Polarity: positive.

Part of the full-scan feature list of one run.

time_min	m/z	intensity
0.08	143.957	1.8e1
0.09	186.953	2.7e1
0.10	112.960	1.5e1
0.13	128.957	4.0e1
0.17	158.002	2.5e1
0.17	186.957	2.2e1
0.22	142.968	1.9e1
0.29	158.002	2.0e1
0.31	143.962	2.5e1
0.35	158.005	2.4e1
0.38	117.938	1.8e1
0.42	117.944	1.7e1
0.44	142.963	1.6e1
0.46	113.969	5.5e1
0.52	158.006	2.1e1
0.52	128.955	4.5e1
0.53	118.946	1.6e1
0.55	143.958	2.3e1
0.55	142.966	1.5e1
0.56	139.966	1.6e1
0.57	117.940	2.1e1
0.59	130.969	3.3e1
0.62	158.001	1.7e1
0.63	117.937	2.0e1
0.66	186.954	2.1e1
0.67	113.970	4.0e1
0.68	146.165	3.0e1
0.70	524.863	7.4e1
0.70	610.850	4.9e1
0.70	901.700	3.5e1
0.70	130.020	2.7e1
0.70	501.857	2.4e1
0.71	527.841	8.7e1
0.71	269.943	7.1e1
0.71	481.821	6.7e1
0.71	731.690	6.0e1
0.71	442.849	5.9e1
0.71	330.840	5.7e1
0.71	100.029	5.1e1
0.71	443.847	5.1e1
0.71	784.754	4.7e1
0.71	787.735	4.3e1
0.71	367.857	3.8e1
0.71	451.878	3.5e1
0.71	582.853	3.3e1
0.71	899.728	3.2e1
0.71	567.800	3.0e1
0.71	559.817	2.8e1
0.71	930.670	2.6e1
0.71	753.788	2.6e1
0.71	145.944	2.5e1
0.71	636.758	2.2e1
0.71	110.267	2.0e1
0.71	683.761	1.9e1
0.72	285.884	8.5e1
0.72	327.884	6.6e1
0.72	556.814	6.2e1
0.72	296.929	5.9e1
0.72	475.753	5.8e1
0.72	301.885	5.7e1
0.72	483.828	5.5e1
0.72	732.683	4.4e1
0.72	398.813	3.8e1
0.72	900.711	3.3e1
0.72	668.731	3.1e1
0.72	358.829	3.1e1
0.72	513.782	2.9e1
0.72	297.936	2.6e1
0.72	868.766	2.3e1
0.72	331.854	2.1e1
0.72	1016.663	1.8e1
0.73	557.817	7.8e1
0.73	568.798	2.6e1
0.73	473.799	2.4e1
0.74	117.951	5.6e1
0.74	105.010	3.3e1
0.79	1060.339	8.2e1
0.79	1058.347	7.8e1
0.79	207.888	7.8e1
0.79	966.425	7.2e1
0.80	872.472	7.5e1
0.84	134.047	6.8e1
0.84	304.137	3.1e1
0.85	348.758	6.8e1
0.85	223.968	6.4e1
0.85	310.808	5.6e1
0.85	120.068	5.5e1
0.85	524.791	2.8e1
0.86	252.968	8.2e1
0.86	446.726	3.3e1
0.86	221.024	2.8e1
0.87	203.051	4.3e1
0.87	118.091	3.7e1
0.88	166.917	2.3e1
0.91	265.007	5.4e1
0.92	491.157	8.3e1
0.93	685.185	9.0e1
0.93	361.119	8.4e1
0.93	666.128	7.8e1
0.93	1189.326	6.6e1
0.93	247.040	6.5e1
0.93	677.132	6.3e1
0.93	885.174	6.2e1
0.93	109.031	4.3e1
0.93	175.111	4.1e1
0.93	231.092	3.9e1
0.94	136.064	8.6e1
0.94	163.060	8.3e1
0.94	146.094	7.0e1
0.94	364.052	5.8e1
0.94	261.034	5.7e1
0.94	618.189	5.5e1
0.94	264.008	5.2e1
0.94	448.141	4.8e1
0.94	115.041	2.5e1
0.95	739.095	8.0e1
0.95	643.119	8.0e1
0.95	576.059	6.5e1
0.95	279.039	5.4e1
0.95	381.623	5.1e1
0.95	385.070	4.7e1
0.95	381.526	4.1e1
0.95	133.062	2.9e1
0.95	1080.168	2.7e1
0.95	360.133	2.2e1
0.95	104.071	2.1e1
0.96	102.058	3.5e1
0.96	305.120	2.9e1
0.96	397.023	2.1e1
0.96	861.058	3.4e1
0.96	157.014	3.0e1
0.98	565.024	3.7e1
0.99	244.985	7.7e1
0.99	585.066	7.1e1
0.99	147.079	6.6e1
0.99	227.011	5.0e1
0.99	607.039	4.2e1
0.99	282.934	2.6e1
1.00	569.078	4.6e1
1.00	265.004	4.2e1
1.00	965.083	3.3e1
1.00	499.079	3.0e1
1.01	169.013	5.6e1
1.01	897.013	2.7e1
1.01	531.030	2.2e1
1.01	1202.115	1.9e1
1.01	174.892	1.8e1
1.03	366.086	2.4e1
1.03	175.117	1.5e1
1.04	489.161	5.5e1
1.04	276.114	2.5e1
1.04	860.057	2.0e1
1.04	843.033	1.6e1
1.05	396.018	5.3e1
1.05	210.936	2.1e1
1.05	227.013	1.6e1
1.06	397.018	2.4e1
1.06	116.076	1.7e1
1.07	275.981	3.3e1
1.07	123.054	1.5e1
1.08	113.970	1.5e1
1.09	261.036	2.3e1
1.10	265.007	3.0e1
1.10	230.986	2.7e1
1.10	494.991	2.3e1
1.10	576.058	1.5e1
1.12	323.997	1.6e1
1.12	131.043	1.5e1
1.14	322.952	3.2e1
1.15	189.030	1.5e1
1.16	147.080	4.1e1
1.16	116.073	1.8e1
1.17	489.174	1.5e1
1.18	165.053	3.0e1
1.18	115.043	1.9e1
1.19	543.097	5.2e1
1.20	145.052	1.8e1
1.21	365.081	4.9e1
1.21	325.024	4.9e1
1.21	123.046	2.9e1
1.22	141.962	2.4e1
1.24	396.014	4.2e1
1.26	129.021	4.7e1
1.27	383.060	5.7e1
1.27	165.057	3.0e1
1.28	123.049	3.2e1
1.28	589.026	3.0e1
1.29	275.986	3.9e1
1.29	138.054	2.1e1
1.29	127.043	2.9e1
1.31	101.027	2.5e1
1.32	217.124	8.9e1
1.32	460.182	7.0e1
1.32	136.065	6.6e1
1.32	152.057	6.3e1
1.32	386.005	3.9e1
1.32	503.179	2.4e1
1.34	277.021	8.8e1
1.34	136.062	4.9e1
1.34	111.013	2.6e1
